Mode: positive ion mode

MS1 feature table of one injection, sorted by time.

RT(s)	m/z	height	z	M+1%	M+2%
180	451.128	4.1e1	-	-	-
180	493.981	6.8e1	-	-	-
180	160.079	6.6e1	-	-	-
180	182.964	6.0e1	-	-	-
180	308.092	5.2e1	-	-	-
181	355.096	9.1e1	-	-	-
181	160.082	5.9e1	-	-	-
181	670.029	4.3e1	-	-	-
181	317.927	4.1e1	-	-	-
182	714.951	8.5e1	-	-	-
182	400.024	8.2e1	-	-	-
182	1380.021	7.2e1	-	-	-
182	483.970	6.8e1	-	-	-
182	451.979	5.7e1	-	-	-
182	674.019	5.4e1	-	-	-
182	103.058	4.3e1	-	-	-
182	132.049	2.1e2	-	-	-
182	899.046	1.1e2	1	27	85
182	577.074	1.1e2	-	-	-
182	516.989	1.1e2	-	-	-
182	114.039	9.6e1	-	-	-
182	509.957	9.5e1	-	-	-
182	374.079	9.2e1	1	25	-
182	916.068	8.0e1	1	51	-
182	792.906	7.9e1	-	-	-
182	763.169	7.4e1	-	-	-
182	316.948	7.4e1	-	-	-
182	470.979	7.1e1	-	-	-
182	690.024	7.0e1	-	-	-
182	579.065	6.9e1	-	-	-
182	794.908	6.9e1	-	-	-
182	616.085	6.1e1	-	-	-
182	445.990	5.9e1	-	-	-
182	692.023	5.0e1	-	-	-
182	929.997	4.8e1	-	-	-
182	450.973	4.2e1	-	-	-
183	398.027	1.7e2	-	-	-
183	474.981	1.0e2	-	-	-
183	712.954	9.1e1	-	-	-
183	1376.021	8.3e1	-	-	-
